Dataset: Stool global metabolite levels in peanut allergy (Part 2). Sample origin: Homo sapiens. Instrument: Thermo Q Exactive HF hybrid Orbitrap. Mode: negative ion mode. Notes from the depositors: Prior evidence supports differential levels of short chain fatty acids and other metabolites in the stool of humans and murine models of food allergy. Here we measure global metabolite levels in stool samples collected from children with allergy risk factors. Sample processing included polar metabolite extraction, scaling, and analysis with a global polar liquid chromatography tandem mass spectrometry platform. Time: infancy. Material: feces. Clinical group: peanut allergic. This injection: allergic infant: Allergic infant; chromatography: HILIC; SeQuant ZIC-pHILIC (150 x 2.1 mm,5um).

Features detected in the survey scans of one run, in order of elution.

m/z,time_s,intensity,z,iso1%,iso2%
246.098,531,5.1e4,-,-,-
171.066,531,4.8e4,-,-,-
216.087,533,3.4e5,1,11,-
207.050,533,1.0e5,-,-,-
242.031,533,7.5e4,-,-,-
72.992,533,7.1e4,-,-,-
300.350,534,1.2e5,-,-,-
128.071,536,2.6e5,-,-,-
177.019,536,7.9e4,-,-,-
256.059,536,7.8e4,-,-,-
411.162,536,7.4e4,-,-,-
88.824,536,6.8e4,-,-,-
146.049,536,6.3e4,-,-,-
115.039,536,6.3e4,-,-,-
135.066,536,6.1e4,-,-,-
363.120,536,5.9e4,-,-,-
192.981,536,4.7e4,-,-,-
187.036,537,2.4e5,-,-,-
367.172,537,2.3e5,1,16,-
147.085,537,1.8e5,-,-,-
221.066,537,1.2e5,-,-,-
146.113,537,7.3e4,-,-,-
418.102,537,7.2e4,-,-,-
371.098,537,6.9e4,-,-,-
143.034,537,6.8e4,-,-,-
431.097,537,5.8e4,-,-,-
380.168,537,5.4e4,-,-,-
312.070,537,5.2e4,-,-,-
381.121,537,5.2e4,-,-,-
392.137,537,5.1e4,-,-,-
143.071,537,4.8e4,-,-,-
100.039,539,2.7e5,-,-,-
384.151,539,2.6e5,1,17,-
440.189,539,2.3e5,1,14,-
143.046,539,2.0e5,-,-,-
131.071,539,1.9e5,-,-,-
430.156,539,1.4e5,1,22,-
204.030,539,1.3e5,-,-,-
511.178,539,8.1e4,-,-,-
135.044,539,7.7e4,-,-,-
397.146,539,6.6e4,-,-,-
280.075,539,6.0e4,-,-,-
142.050,539,5.4e4,-,-,-
411.126,539,4.7e4,-,-,-
296.073,540,3.2e5,1,9,-
300.039,540,1.7e5,-,-,-
237.040,540,1.4e5,-,-,-
103.039,540,1.4e5,-,-,-
88.040,540,1.1e5,-,-,-
297.119,540,7.9e4,-,-,-
443.152,540,7.0e4,-,-,-
453.184,540,6.6e4,-,-,-
102.055,540,5.4e4,-,-,-
351.141,540,4.7e4,-,-,-
101.060,541,7.2e4,-,-,-
128.035,541,6.2e4,-,-,-
143.107,542,1.5e5,-,-,-
343.103,542,1.4e5,-,-,-
181.037,542,7.1e4,-,-,-
129.055,542,6.9e4,-,-,-
252.018,542,6.1e4,-,-,-
275.125,542,5.8e4,-,-,-
497.198,542,5.4e4,-,-,-
233.154,542,5.0e4,-,-,-
204.087,544,3.8e5,1,11,-
175.061,544,3.6e5,1,6,-
117.074,544,2.8e5,-,-,-
220.082,544,2.4e5,-,-,-
202.072,544,1.9e5,-,-,-
131.071,544,1.8e5,-,-,-
255.110,544,1.2e5,-,-,-
206.066,544,6.3e4,-,-,-
229.018,544,6.1e4,-,-,-
80.011,544,6.0e4,-,-,-
323.135,544,5.7e4,-,-,-
115.076,545,1.5e5,-,-,-
114.055,545,1.2e5,-,-,-
158.590,545,9.4e4,-,-,-
159.543,545,9.3e4,-,-,-
181.050,545,8.6e4,-,-,-
512.284,545,8.4e4,-,-,-
284.082,545,8.0e4,-,-,-
190.072,545,7.4e4,-,-,-
195.087,545,7.3e4,-,-,-
122.975,545,7.3e4,-,-,-
98.024,545,7.2e4,-,-,-
147.066,545,5.8e4,-,-,-
99.008,545,5.3e4,-,-,-
443.130,545,5.0e4,-,-,-
160.032,545,5.0e4,-,-,-
111.044,545,4.7e4,-,-,-
186.077,545,4.7e4,-,-,-
205.071,547,1.5e5,-,-,-
402.161,547,1.1e5,-,-,-
215.092,547,1.0e5,-,-,-
286.189,547,8.7e4,-,-,-
141.055,547,5.9e4,-,-,-
382.136,547,4.8e4,-,-,-
166.054,548,2.4e5,-,-,-
413.141,548,1.4e5,1,14,-
